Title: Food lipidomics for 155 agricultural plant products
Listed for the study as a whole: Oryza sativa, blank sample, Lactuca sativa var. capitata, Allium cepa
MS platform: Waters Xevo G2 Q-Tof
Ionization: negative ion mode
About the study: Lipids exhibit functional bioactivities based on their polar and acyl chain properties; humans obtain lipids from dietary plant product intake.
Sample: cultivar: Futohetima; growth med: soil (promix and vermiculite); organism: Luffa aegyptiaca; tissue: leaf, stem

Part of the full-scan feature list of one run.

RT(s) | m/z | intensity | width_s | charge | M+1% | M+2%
392 | 857.6800 | 3.6e2 | 4 | - | - | -
392 | 939.5359 | 3.2e2 | 4 | - | - | -
392 | 1441.9049 | 7.7e2 | 6 | - | - | -
392 | 845.7004 | 5.9e2 | 2 | - | - | -
392 | 899.6620 | 4.3e2 | 2 | - | - | -
392 | 121.0437 | 3.8e2 | 3 | - | - | -
392 | 142.8800 | 3.8e2 | 7 | - | - | -
392 | 918.6436 | 2.1e2 | 2 | - | - | -
393 | 320.7222 | 2.7e2 | 3 | - | - | -
393 | 917.6637 | 4.1e2 | 6 | - | - | -
393 | 876.6516 | 3.8e2 | 3 | - | - | -
393 | 974.6249 | 2.3e2 | 3 | - | - | -
393 | 697.4834 | 2.1e2 | 2 | - | - | -
393 | 764.6145 | 5.1e2 | 4 | - | - | -
393 | 922.6552 | 4.4e2 | 6 | - | - | -
393 | 952.6393 | 4.4e2 | 4 | 1 | 69 | -
394 | 614.5262 | 3.7e2 | 4 | - | - | -
394 | 199.8091 | 3.1e2 | 3 | - | - | -
394 | 954.5774 | 4.6e2 | 2 | - | - | -
394 | 124.0558 | 4.2e2 | 5 | - | - | -
394 | 912.6326 | 3.6e2 | 5 | - | - | -
394 | 1033.7800 | 2.8e2 | 6 | - | - | -
394 | 914.6302 | 2.5e2 | 4 | - | - | -
395 | 765.6130 | 7.0e2 | 6 | - | - | -
395 | 741.6899 | 4.0e2 | 2 | - | - | -
396 | 144.8817 | 4.3e2 | 3 | - | - | -
396 | 672.4721 | 2.8e2 | 5 | - | - | -
396 | 623.4933 | 3.2e2 | 3 | - | - | -
396 | 732.6437 | 3.2e2 | 3 | - | - | -
397 | 1032.7789 | 7.9e2 | 6 | - | - | -
397 | 1057.7980 | 3.8e2 | 3 | - | - | -
397 | 545.4943 | 3.5e2 | 5 | - | - | -
398 | 911.7032 | 3.4e2 | 5 | - | - | -
398 | 691.4394 | 5.1e2 | 5 | - | - | -
398 | 952.5173 | 3.8e2 | 3 | - | - | -
398 | 542.5360 | 2.5e2 | 5 | - | - | -
398 | 1031.7692 | 7.1e2 | 2 | - | - | -
398 | 730.6511 | 5.7e2 | 4 | 1 | 54 | -
398 | 981.7585 | 5.6e2 | 4 | 1 | 82 | 51
398 | 651.4950 | 3.9e2 | 6 | - | - | -
398 | 1442.8975 | 3.5e2 | 3 | - | - | -
399 | 741.6776 | 6.9e2 | 4 | - | - | -
399 | 887.6994 | 4.7e2 | 5 | 1 | 47 | -
399 | 856.6613 | 3.8e2 | 1 | - | - | -
399 | 123.0580 | 2.7e2 | 3 | - | - | -
399 | 320.7145 | 2.4e2 | 3 | - | - | -
399 | 1418.8983 | 2.3e2 | 4 | - | - | -
399 | 670.4556 | 5.8e2 | 9 | - | - | -
399 | 1059.7886 | 2.4e2 | 1 | - | - | -
399 | 121.0384 | 2.3e2 | 5 | - | - | -
399 | 987.7663 | 5.5e2 | 3 | - | - | -
399 | 695.4627 | 5.1e2 | 9 | - | - | -
399 | 219.8484 | 4.3e2 | 2 | - | - | -
399 | 901.6786 | 2.9e2 | 2 | - | - | -
399 | 1446.9328 | 4.4e2 | 5 | - | - | -
399 | 1465.9082 | 2.4e2 | 3 | - | - | -
400 | 698.4887 | 2.0e2 | 3 | - | - | -
400 | 542.5311 | 2.8e2 | 5 | - | - | -
400 | 671.4676 | 7.3e2 | 3 | - | - | -
400 | 939.5351 | 2.8e2 | 4 | - | - | -
400 | 937.5362 | 6.7e2 | 9 | - | - | -
400 | 1445.9383 | 6.4e2 | 9 | - | - | -
400 | 694.4421 | 3.2e2 | 2 | - | - | -
400 | 1446.9650 | 2.7e2 | 2 | - | - | -
400 | 466.4760 | 2.6e2 | 2 | - | - | -
401 | 763.5950 | 6.0e2 | 1 | - | - | -
401 | 120.0575 | 2.6e2 | 3 | - | - | -
401 | 800.6970 | 2.5e2 | 2 | - | - | -
401 | 136.0527 | 2.3e2 | 3 | - | - | -
401 | 299.2010 | 5.7e2 | 1 | - | - | -
401 | 783.6923 | 2.7e2 | 3 | - | - | -
401 | 799.6829 | 2.2e2 | 2 | - | - | -
401 | 1007.7909 | 2.7e2 | 2 | - | - | -
402 | 696.4680 | 4.2e2 | 3 | - | - | -
402 | 754.4217 | 2.4e2 | 3 | - | - | -
402 | 938.5315 | 3.6e2 | 3 | - | - | -
402 | 148.0516 | 2.4e2 | 4 | - | - | -
402 | 732.4516 | 2.6e2 | 2 | - | - | -
402 | 824.5194 | 6.9e2 | 3 | - | - | -
402 | 691.4342 | 6.0e2 | 3 | - | - | -
402 | 1442.9484 | 3.8e2 | 1 | - | - | -
402 | 1058.8200 | 2.9e2 | 4 | - | - | -
402 | 144.9260 | 2.0e2 | 2 | - | - | -
403 | 587.5014 | 4.8e2 | 2 | - | - | -
403 | 322.7131 | 2.5e2 | 2 | - | - | -
403 | 106.0415 | 2.1e2 | 2 | - | - | -
403 | 107.0254 | 3.6e2 | 2 | - | - | -
403 | 799.6726 | 2.6e2 | 2 | - | - | -
403 | 195.8117 | 7.3e2 | 4 | - | - | -
403 | 939.5324 | 2.3e2 | 3 | - | - | -
404 | 144.8818 | 5.5e2 | 3 | - | - | -
404 | 695.4658 | 4.0e2 | 3 | - | - | -
404 | 1417.9287 | 2.2e2 | 2 | - | - | -
404 | 692.4420 | 2.3e2 | 4 | - | - | -
404 | 671.4604 | 6.3e2 | 4 | - | - | -
404 | 134.0352 | 2.1e2 | 3 | - | - | -
404 | 869.6851 | 4.0e2 | 1 | - | - | -
404 | 101.9339 | 3.0e2 | 5 | - | - | -
404 | 534.5072 | 2.0e2 | 3 | - | - | -
405 | 611.5713 | 6.5e2 | 2 | - | - | -
405 | 978.6501 | 2.8e2 | 2 | - | - | -
405 | 587.5086 | 2.2e2 | 2 | - | - | -
405 | 180.8429 | 7.7e2 | 4 | - | - | -
405 | 142.8799 | 3.0e2 | 2 | - | - | -
405 | 146.9660 | 2.9e2 | 1 | - | - | -
405 | 121.0395 | 2.2e2 | 5 | - | - | -
405 | 943.6691 | 2.0e2 | 3 | - | - | -
405 | 320.7153 | 4.8e2 | 4 | - | - | -
405 | 219.8520 | 2.6e2 | 1 | - | - | -
405 | 952.5241 | 2.3e2 | 2 | - | - | -
406 | 299.2039 | 3.8e2 | 1 | - | - | -
406 | 159.9771 | 2.6e2 | 5 | - | - | -
406 | 134.0390 | 2.1e2 | 2 | - | - | -
406 | 848.5958 | 5.6e2 | 3 | 1 | 40 | -
406 | 697.4800 | 5.1e2 | 4 | - | - | -
406 | 533.4923 | 4.3e2 | 10 | - | - | -
406 | 698.5036 | 2.3e2 | 2 | - | - | -
406 | 882.6759 | 4.2e2 | 4 | - | - | -
406 | 144.8818 | 4.0e2 | 2 | - | - | -
406 | 848.6108 | 2.6e2 | 4 | - | - | -
407 | 951.5271 | 2.7e2 | 4 | - | - | -
407 | 938.5427 | 3.9e2 | 5 | - | - | -
407 | 692.4324 | 2.4e2 | 2 | - | - | -
407 | 693.4501 | 7.8e2 | 11 | 1 | 56 | -
407 | 1443.9171 | 6.9e2 | 2 | 1 | 102 | -
407 | 107.0276 | 3.0e2 | 1 | - | - | -
408 | 696.4665 | 2.6e2 | 3 | - | - | -
408 | 756.4482 | 2.3e2 | 4 | - | - | -
409 | 857.6903 | 3.5e2 | 3 | - | - | -
409 | 136.0544 | 3.5e2 | 2 | - | - | -
409 | 299.2020 | 3.5e2 | 4 | - | - | -
409 | 1034.8006 | 4.2e2 | 4 | - | - | -
409 | 1420.9110 | 3.3e2 | 3 | - | - | -
409 | 1085.7798 | 2.1e2 | 3 | - | - | -
410 | 180.8408 | 7.3e2 | 2 | - | - | -
410 | 601.5235 | 5.0e2 | 1 | - | - | -
410 | 320.7186 | 3.4e2 | 3 | - | - | -
410 | 322.7150 | 2.6e2 | 4 | - | - | -
410 | 130.0441 | 2.4e2 | 5 | - | - | -
410 | 732.4378 | 2.4e2 | 3 | - | - | -
410 | 148.0546 | 4.1e2 | 1 | - | - | -
410 | 1033.7888 | 4.5e2 | 3 | - | - | -
410 | 138.0201 | 2.4e2 | 6 | - | - | -
411 | 856.6764 | 7.3e2 | 6 | - | - | -
411 | 534.5002 | 3.7e2 | 3 | - | - | -
411 | 672.4754 | 5.2e2 | 3 | - | - | -
411 | 670.4551 | 4.8e2 | 7 | - | - | -
411 | 937.5266 | 4.8e2 | 2 | - | - | -
411 | 1419.9347 | 3.2e2 | 10 | 1 | 106 | -
411 | 840.5855 | 2.1e2 | 4 | - | - | -
412 | 938.5370 | 5.0e2 | 3 | - | - | -
412 | 959.9679 | 2.5e2 | 4 | - | - | -
412 | 642.3230 | 2.5e2 | 5 | - | - | -
412 | 134.8949 | 2.4e2 | 4 | - | - | -
412 | 257.8187 | 2.1e2 | 6 | - | - | -
413 | 754.4288 | 2.4e2 | 5 | - | - | -
413 | 156.8956 | 3.2e2 | 4 | - | - | -
413 | 221.8406 | 3.1e2 | 5 | - | - | -
413 | 159.9772 | 2.1e2 | 5 | - | - | -
414 | 299.2065 | 6.3e2 | 7 | - | - | -
414 | 732.4423 | 3.9e2 | 4 | - | - | -
414 | 845.7025 | 5.8e2 | 4 | - | - | -
414 | 697.4827 | 4.4e2 | 3 | - | - | -
414 | 692.4426 | 2.6e2 | 7 | - | - | -
415 | 322.7196 | 2.6e2 | 1 | - | - | -
415 | 769.4095 | 2.4e2 | 2 | - | - | -
415 | 695.4632 | 6.7e2 | 4 | 1 | 30 | -
415 | 160.9730 | 2.8e2 | 1 | - | - | -
415 | 694.4662 | 2.7e2 | 3 | - | - | -
415 | 1441.9104 | 2.6e2 | 8 | - | - | -
415 | 627.4117 | 2.4e2 | 2 | - | - | -
416 | 671.4638 | 7.6e2 | 12 | - | - | -
416 | 107.0238 | 3.8e2 | 1 | - | - | -
416 | 148.0506 | 2.2e2 | 6 | - | - | -
416 | 255.8256 | 2.7e2 | 2 | - | - | -
416 | 868.5967 | 2.2e2 | 3 | - | - | -
416 | 320.7137 | 2.2e2 | 5 | - | - | -
416 | 939.5380 | 2.0e2 | 6 | - | - | -
416 | 846.7081 | 2.3e2 | 4 | - | - | -
416 | 672.4732 | 3.2e2 | 2 | 1 | 49 | -
416 | 121.0428 | 2.3e2 | 2 | - | - | -
416 | 938.5472 | 2.2e2 | 3 | - | - | -
417 | 199.8058 | 6.9e2 | 3 | - | - | -
417 | 106.0407 | 3.9e2 | 3 | - | - | -
417 | 162.8409 | 2.2e2 | 2 | - | - | -
417 | 322.7161 | 4.6e2 | 1 | - | - | -
417 | 1444.9449 | 3.0e2 | 3 | - | - | -
417 | 142.8894 | 2.6e2 | 2 | - | - | -
418 | 1447.9602 | 3.0e2 | 2 | - | - | -
418 | 1059.8063 | 2.9e2 | 2 | - | - | -
418 | 127.0528 | 2.2e2 | 4 | - | - | -
418 | 1060.8251 | 3.0e2 | 3 | - | - | -
419 | 914.7046 | 3.6e2 | 4 | - | - | -
419 | 884.7034 | 3.2e2 | 1 | - | - | -
419 | 842.5851 | 2.7e2 | 1 | - | - | -
419 | 159.9817 | 2.6e2 | 2 | - | - | -
419 | 913.7277 | 5.0e2 | 3 | - | - | -
419 | 320.7160 | 2.3e2 | 2 | - | - | -
419 | 101.9363 | 2.4e2 | 1 | - | - | -
419 | 939.5418 | 2.1e2 | 3 | 1 | 58 | -
419 | 913.7144 | 4.1e2 | 4 | - | - | -
419 | 670.4648 | 3.5e2 | 2 | - | - | -
419 | 159.9724 | 2.1e2 | 2 | - | - | -
419 | 1444.9069 | 2.1e2 | 3 | - | - | -
420 | 299.1960 | 3.4e2 | 2 | - | - | -
420 | 123.0555 | 2.8e2 | 2 | - | - | -
420 | 124.0519 | 2.6e2 | 3 | - | - | -
420 | 195.8156 | 6.8e2 | 2 | - | - | -
420 | 1421.9421 | 2.5e2 | 3 | - | - | -
421 | 219.8436 | 4.1e2 | 2 | - | - | -
421 | 894.7032 | 3.6e2 | 4 | - | - | -
421 | 937.5361 | 5.2e2 | 3 | - | - | -
421 | 320.7198 | 3.2e2 | 1 | - | - | -
421 | 122.0367 | 2.8e2 | 1 | - | - | -
421 | 641.5513 | 3.9e2 | 3 | - | - | -
421 | 144.8834 | 2.9e2 | 3 | - | - | -
422 | 101.9370 | 2.3e2 | 2 | - | - | -
422 | 914.7172 | 2.1e2 | 2 | - | - | -
422 | 691.4369 | 6.6e2 | 5 | - | - | -
422 | 693.4479 | 6.0e2 | 2 | 1 | 37 | -
422 | 187.9416 | 2.8e2 | 2 | - | - | -
422 | 1445.9416 | 6.4e2 | 8 | - | - | -
422 | 894.6898 | 2.9e2 | 2 | - | - | -
422 | 938.5463 | 5.1e2 | 4 | - | - | -
422 | 136.0529 | 3.1e2 | 2 | - | - | -
423 | 672.4627 | 2.8e2 | 2 | - | - | -
423 | 432.6293 | 2.2e2 | 3 | - | - | -
423 | 693.4590 | 6.8e2 | 3 | - | - | -
423 | 671.4705 | 5.6e2 | 4 | - | - | -
423 | 485.2801 | 2.4e2 | 2 | - | - | -
423 | 982.6033 | 5.2e2 | 2 | - | - | -
423 | 320.7210 | 3.6e2 | 2 | - | - | -
424 | 937.5253 | 6.3e2 | 2 | - | - | -
424 | 692.4368 | 4.1e2 | 2 | - | - | -
424 | 794.6233 | 3.5e2 | 2 | - | - | -
424 | 1443.9316 | 3.3e2 | 2 | - | - | -
424 | 219.8472 | 3.0e2 | 4 | - | - | -
424 | 824.5486 | 2.1e2 | 2 | - | - | -
424 | 322.7118 | 2.8e2 | 3 | - | - | -
424 | 672.4796 | 2.3e2 | 2 | - | - | -
424 | 885.6838 | 2.0e2 | 1 | - | - | -
425 | 299.2060 | 3.5e2 | 2 | - | - | -
425 | 142.8804 | 2.6e2 | 2 | - | - | -
425 | 1037.8123 | 2.0e2 | 2 | - | - | -
425 | 641.5390 | 3.7e2 | 2 | - | - | -
426 | 133.0405 | 2.1e2 | 2 | - | - | -
426 | 939.7272 | 5.3e2 | 4 | - | - | -
426 | 1422.9495 | 3.0e2 | 6 | - | - | -
426 | 320.7245 | 2.2e2 | 1 | - | - | -
426 | 783.5913 | 2.3e2 | 4 | - | - | -
426 | 137.0093 | 2.0e2 | 1 | - | - | -
426 | 616.5418 | 3.4e2 | 2 | - | - | -
427 | 691.4345 | 6.1e2 | 10 | - | - | -
427 | 107.0216 | 2.3e2 | 1 | - | - | -
427 | 142.8837 | 2.9e2 | 4 | - | - | -
427 | 952.5178 | 2.0e2 | 4 | - | - | -
427 | 494.5116 | 5.2e2 | 2 | - | - | -
427 | 697.4796 | 2.9e2 | 3 | - | - | -
427 | 101.9339 | 2.5e2 | 4 | - | - | -
427 | 116.9295 | 2.1e2 | 2 | - | - | -
428 | 1447.9570 | 5.9e2 | 7 | - | - | -
428 | 939.5346 | 4.1e2 | 3 | - | - | -
428 | 681.5614 | 3.1e2 | 2 | - | - | -
428 | 121.0438 | 2.2e2 | 3 | - | - | -
428 | 756.4532 | 2.0e2 | 3 | - | - | -
428 | 136.0502 | 2.6e2 | 2 | - | - | -
429 | 795.6249 | 7.8e2 | 4 | - | - | -
429 | 199.8057 | 5.1e2 | 4 | - | - | -
429 | 219.8456 | 4.6e2 | 6 | - | - | -
429 | 938.5379 | 3.4e2 | 5 | - | - | -
429 | 121.0396 | 2.4e2 | 3 | - | - | -
429 | 1447.9786 | 5.7e2 | 7 | 1 | 115 | -
429 | 796.6293 | 2.3e2 | 2 | - | - | -
430 | 243.9002 | 3.2e2 | 1 | - | - | -
430 | 142.8805 | 6.0e2 | 1 | - | - | -
430 | 882.6980 | 3.5e2 | 4 | - | - | -
430 | 697.4840 | 3.3e2 | 2 | - | - | -
430 | 110.0351 | 2.5e2 | 2 | - | - | -
431 | 299.1976 | 4.1e2 | 3 | - | - | -
431 | 123.0589 | 2.9e2 | 4 | - | - | -
431 | 160.8957 | 2.2e2 | 2 | - | - | -
432 | 794.6315 | 4.8e2 | 1 | - | - | -
432 | 692.4376 | 2.5e2 | 5 | - | - | -
432 | 1446.9544 | 3.0e2 | 3 | - | - | -
432 | 937.5315 | 3.8e2 | 3 | 1 | 88 | -
432 | 694.4638 | 3.6e2 | 3 | - | - | -
432 | 106.0409 | 2.2e2 | 2 | - | - | -
432 | 221.8458 | 2.1e2 | 2 | - | - | -
433 | 1443.9351 | 2.3e2 | 3 | - | - | -
433 | 1421.9423 | 3.1e2 | 2 | - | - | -
433 | 127.0498 | 2.6e2 | 3 | - | - | -
433 | 144.9221 | 2.6e2 | 3 | - | - | -
433 | 909.7010 | 2.0e2 | 1 | - | - | -
433 | 136.0542 | 2.9e2 | 3 | - | - | -
433 | 733.4537 | 2.4e2 | 3 | - | - | -
434 | 299.2027 | 5.4e2 | 3 | - | - | -
434 | 897.7096 | 3.2e2 | 2 | - | - | -
434 | 732.4457 | 2.9e2 | 6 | - | - | -
434 | 137.0347 | 2.8e2 | 3 | - | - | -
434 | 134.0343 | 2.7e2 | 2 | - | - | -
434 | 694.4477 | 2.3e2 | 4 | - | - | -
434 | 144.8822 | 4.7e2 | 8 | - | - | -
434 | 818.5994 | 2.9e2 | 4 | - | - | -
434 | 187.9434 | 2.3e2 | 1 | - | - | -
434 | 672.4732 | 4.4e2 | 3 | - | - | -
434 | 257.8256 | 2.8e2 | 2 | - | - | -
434 | 939.5570 | 2.8e2 | 2 | - | - | -
434 | 124.0534 | 2.5e2 | 2 | - | - | -
434 | 1447.9493 | 5.6e2 | 2 | - | - | -
434 | 146.9678 | 2.9e2 | 7 | - | - | -
434 | 696.4592 | 2.9e2 | 2 | - | - | -
435 | 754.4262 | 2.3e2 | 3 | - | - | -
435 | 819.5933 | 3.2e2 | 2 | - | - | -
435 | 120.0552 | 2.4e2 | 2 | - | - | -
435 | 699.5051 | 2.0e2 | 2 | - | - | -
435 | 946.0271 | 2.6e2 | 2 | - | - | -
435 | 908.7131 | 2.4e2 | 2 | - | - | -
436 | 695.4607 | 5.3e2 | 15 | 1 | 56 | -
436 | 1422.9198 | 4.8e2 | 2 | - | - | -
436 | 756.4540 | 2.9e2 | 2 | - | - | -
436 | 121.0403 | 2.9e2 | 2 | - | - | -
436 | 1446.9167 | 2.1e2 | 2 | - | - | -
436 | 1449.9622 | 2.9e2 | 3 | - | - | -
436 | 200.8552 | 2.7e2 | 1 | - | - | -
436 | 159.9760 | 3.3e2 | 3 | - | - | -
436 | 1397.9498 | 2.9e2 | 3 | - | - | -
436 | 941.7579 | 3.3e2 | 1 | - | - | -
436 | 697.4775 | 2.6e2 | 2 | - | - | -
436 | 1423.9392 | 2.1e2 | 2 | - | - | -
437 | 938.5430 | 3.8e2 | 2 | 1 | 67 | -
437 | 734.4726 | 2.6e2 | 2 | - | - | -
437 | 695.4692 | 3.8e2 | 2 | - | - | -
437 | 952.5129 | 3.2e2 | 2 | - | - | -
437 | 673.4722 | 2.1e2 | 5 | - | - | -
437 | 197.8072 | 7.6e2 | 3 | - | - | -
437 | 320.7168 | 4.7e2 | 2 | - | - | -
437 | 1447.9420 | 4.4e2 | 2 | - | - | -
437 | 322.7178 | 3.5e2 | 1 | - | - | -
437 | 698.4763 | 3.5e2 | 3 | - | - | -
438 | 896.7185 | 4.4e2 | 2 | - | - | -
438 | 819.5233 | 4.0e2 | 1 | - | - | -
438 | 320.7128 | 3.6e2 | 2 | - | - | -
438 | 884.7256 | 2.1e2 | 1 | - | - | -
438 | 694.4422 | 2.6e2 | 2 | - | - | -
438 | 939.5345 | 2.5e2 | 2 | - | - | -
438 | 692.4413 | 3.9e2 | 2 | - | - | -
438 | 101.9351 | 3.5e2 | 4 | - | - | -
438 | 142.8821 | 3.0e2 | 3 | - | - | -
438 | 299.2034 | 5.7e2 | 2 | - | - | -
438 | 1447.9710 | 3.7e2 | 3 | 1 | 71 | -
439 | 1423.9679 | 2.7e2 | 2 | - | - | -
439 | 146.9670 | 4.0e2 | 2 | - | - | -
439 | 219.8452 | 3.0e2 | 4 | - | - | -
440 | 938.5421 | 3.5e2 | 2 | - | - | -
440 | 123.0561 | 2.1e2 | 4 | - | - | -
440 | 1449.9849 | 3.4e2 | 2 | - | - | -
440 | 1424.9699 | 2.9e2 | 2 | - | - | -
440 | 561.5297 | 2.8e2 | 4 | - | - | -
440 | 1451.0108 | 2.2e2 | 2 | - | - | -
440 | 937.5367 | 6.1e2 | 3 | - | - | -
440 | 732.4467 | 5.2e2 | 2 | - | - | -
440 | 533.5305 | 3.2e2 | 4 | - | - | -
440 | 734.4563 | 2.0e2 | 3 | - | - | -
441 | 320.7181 | 2.6e2 | 4 | - | - | -
441 | 1397.9420 | 2.0e2 | 3 | - | - | -
441 | 121.0368 | 3.8e2 | 4 | - | - | -
441 | 754.4273 | 2.3e2 | 2 | - | - | -
441 | 699.4925 | 3.4e2 | 2 | - | - | -
441 | 691.4425 | 5.4e2 | 2 | - | - | -
442 | 672.4730 | 3.3e2 | 5 | - | - | -
442 | 938.5281 | 3.6e2 | 3 | - | - | -
442 | 1447.9745 | 2.9e2 | 2 | - | - | -
442 | 692.4301 | 2.5e2 | 3 | - | - | -
442 | 221.8435 | 2.3e2 | 3 | - | - | -
443 | 167.8803 | 2.0e2 | 2 | - | - | -
443 | 587.4734 | 3.0e2 | 4 | - | - | -
443 | 106.0413 | 2.9e2 | 5 | - | - | -
444 | 695.4622 | 6.1e2 | 6 | - | - | -
444 | 939.5342 | 3.3e2 | 3 | - | - | -
444 | 758.4617 | 2.0e2 | 1 | - | - | -
444 | 144.8778 | 3.5e2 | 2 | - | - | -
444 | 142.8818 | 2.3e2 | 6 | - | - | -
444 | 320.7115 | 2.2e2 | 2 | - | - | -
444 | 122.0355 | 2.6e2 | 1 | - | - | -
444 | 157.9298 | 2.4e2 | 3 | - | - | -
444 | 533.5318 | 4.2e2 | 2 | - | - | -
444 | 1449.9964 | 3.2e2 | 2 | - | - | -
444 | 257.8180 | 2.8e2 | 2 | - | - | -
444 | 127.0524 | 2.4e2 | 4 | - | - | -
444 | 130.0396 | 2.1e2 | 2 | - | - | -
445 | 221.8486 | 4.8e2 | 2 | - | - | -
445 | 938.5435 | 4.3e2 | 3 | - | - | -
445 | 180.8605 | 2.4e2 | 2 | - | - | -
445 | 691.4303 | 6.1e2 | 7 | - | - | -
445 | 951.5156 | 4.9e2 | 2 | - | - | -
446 | 937.5291 | 3.5e2 | 6 | - | - | -
446 | 219.8452 | 6.1e2 | 5 | - | - | -
446 | 137.0125 | 3.3e2 | 2 | - | - | -
446 | 144.8805 | 2.5e2 | 3 | - | - | -
446 | 942.7510 | 3.5e2 | 3 | 1 | 78 | -
